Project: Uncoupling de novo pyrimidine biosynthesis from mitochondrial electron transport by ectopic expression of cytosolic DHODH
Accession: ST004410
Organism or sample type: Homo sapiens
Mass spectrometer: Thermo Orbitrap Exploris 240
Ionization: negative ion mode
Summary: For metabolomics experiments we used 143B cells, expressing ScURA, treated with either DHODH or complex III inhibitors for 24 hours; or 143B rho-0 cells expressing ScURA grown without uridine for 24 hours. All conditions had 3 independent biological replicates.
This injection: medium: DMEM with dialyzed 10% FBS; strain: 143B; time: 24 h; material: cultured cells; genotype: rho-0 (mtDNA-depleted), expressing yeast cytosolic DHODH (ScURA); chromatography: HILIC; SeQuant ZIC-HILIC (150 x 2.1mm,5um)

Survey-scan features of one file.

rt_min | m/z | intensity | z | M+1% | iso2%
6.41 | 237.134 | 1.0e5 | - | - | -
6.42 | 61.000 | 3.0e5 | - | - | -
6.42 | 202.108 | 8.6e4 | - | - | -
6.42 | 215.056 | 8.0e4 | - | - | -
6.44 | 161.057 | 2.5e5 | - | - | -
6.44 | 838.672 | 1.9e5 | - | - | -
6.44 | 255.224 | 1.5e5 | - | - | -
6.44 | 198.954 | 1.2e5 | - | - | -
6.44 | 110.899 | 9.7e4 | - | - | -
6.44 | 111.020 | 7.6e4 | - | - | -
6.44 | 63.808 | 7.5e4 | - | - | -
6.45 | 174.957 | 8.9e5 | - | - | -
6.45 | 245.114 | 4.9e5 | - | - | -
6.45 | 224.166 | 9.2e4 | - | - | -
6.45 | 61.005 | 8.8e4 | - | - | -
6.45 | 129.092 | 7.6e4 | - | - | -
6.47 | 233.078 | 3.0e5 | - | - | -
6.47 | 191.056 | 2.2e5 | - | - | -
6.47 | 193.979 | 1.8e5 | - | - | -
6.47 | 839.338 | 1.5e5 | - | - | -
6.47 | 98.974 | 1.5e5 | - | - | -
6.47 | 623.995 | 1.3e5 | - | - | -
6.47 | 202.072 | 1.3e5 | - | - | -
6.47 | 281.161 | 9.6e4 | - | - | -
6.47 | 227.165 | 9.4e4 | - | - | -
6.47 | 305.189 | 9.0e4 | - | - | -
6.49 | 164.039 | 9.5e5 | - | - | -
6.49 | 164.840 | 4.3e5 | - | - | -
6.49 | 836.009 | 1.4e5 | - | - | -
6.49 | 292.213 | 9.9e4 | - | - | -
6.50 | 783.671 | 1.3e5 | - | - | -
6.50 | 89.970 | 1.2e5 | - | - | -
6.50 | 84.991 | 1.2e5 | - | - | -
6.50 | 100.040 | 1.1e5 | - | - | -
6.50 | 130.889 | 8.4e4 | - | - | -
6.52 | 211.001 | 2.6e5 | - | - | -
6.52 | 838.006 | 2.5e5 | - | - | -
6.52 | 293.207 | 1.6e5 | - | - | -
6.52 | 641.662 | 1.0e5 | - | - | -
6.52 | 767.335 | 8.8e4 | - | - | -
6.52 | 117.056 | 5.6e4 | - | - | -
6.53 | 87.009 | 1.1e6 | - | - | -
6.53 | 70.946 | 6.2e5 | - | - | -
6.53 | 68.996 | 5.7e5 | - | - | -
6.53 | 72.943 | 5.6e5 | - | - | -
6.53 | 291.210 | 4.1e5 | - | - | -
6.53 | 319.241 | 4.0e5 | - | - | -
6.53 | 273.120 | 2.4e5 | - | - | -
6.53 | 140.976 | 1.9e5 | - | - | -
6.53 | 840.002 | 1.7e5 | - | - | -
6.53 | 837.007 | 1.6e5 | - | - | -
6.53 | 783.006 | 1.3e5 | - | - | -
6.55 | 97.973 | 2.3e5 | - | - | -
6.55 | 195.976 | 2.0e5 | - | - | -
6.55 | 142.973 | 1.8e5 | - | - | -
6.55 | 74.940 | 1.5e5 | - | - | -
6.55 | 497.659 | 1.0e5 | - | - | -
6.55 | 183.103 | 8.8e4 | - | - | -
6.56 | 87.973 | 1.7e5 | - | - | -
6.56 | 167.021 | 1.6e5 | - | - | -
6.56 | 270.216 | 1.3e5 | - | - | -
6.58 | 87.009 | 1.1e6 | - | - | -
6.58 | 173.082 | 1.6e5 | - | - | -
6.58 | 499.655 | 1.4e5 | - | - | -
6.58 | 498.324 | 1.4e5 | - | - | -
6.58 | 178.054 | 8.8e4 | - | - | -
6.59 | 695.333 | 1.8e5 | - | - | -
6.59 | 694.001 | 1.3e5 | - | - | -
6.61 | 165.041 | 4.1e5 | - | - | -
6.61 | 784.336 | 1.1e5 | - | - | -
6.62 | 174.957 | 1.2e6 | - | - | -
6.62 | 78.959 | 3.0e5 | - | - | -
6.62 | 167.834 | 2.5e5 | - | - | -
6.62 | 118.993 | 2.0e5 | - | - | -
6.62 | 113.989 | 1.5e5 | - | - | -
6.62 | 277.104 | 1.1e5 | - | - | -
6.62 | 256.232 | 1.1e5 | - | - | -
6.64 | 164.840 | 9.0e5 | - | - | -
6.64 | 289.070 | 7.9e5 | - | - | -
6.64 | 208.935 | 7.4e5 | - | - | -
6.64 | 165.837 | 6.9e5 | - | - | -
6.64 | 131.046 | 6.7e5 | - | - | -
6.64 | 191.067 | 6.2e5 | - | - | -
6.64 | 129.056 | 6.0e5 | - | - | -
6.64 | 163.840 | 5.9e5 | - | - | -
6.64 | 192.088 | 5.7e5 | - | - | -
6.64 | 162.982 | 5.2e5 | - | - | -
6.64 | 211.084 | 5.1e5 | - | - | -
6.64 | 166.835 | 3.7e5 | - | - | -
6.64 | 188.093 | 3.2e5 | - | - | -
6.64 | 157.037 | 2.6e5 | - | - | -
6.64 | 304.016 | 2.5e5 | - | - | -
6.66 | 378.097 | 9.3e5 | - | - | -
6.66 | 210.932 | 6.2e5 | - | - | -
6.66 | 115.040 | 5.3e5 | - | - | -
6.66 | 253.217 | 5.2e5 | - | - | -
6.66 | 285.046 | 4.6e5 | - | - | -
6.66 | 291.067 | 3.5e5 | - | - | -
6.66 | 281.249 | 3.2e5 | - | - | -
6.66 | 286.912 | 3.0e5 | - | - | -
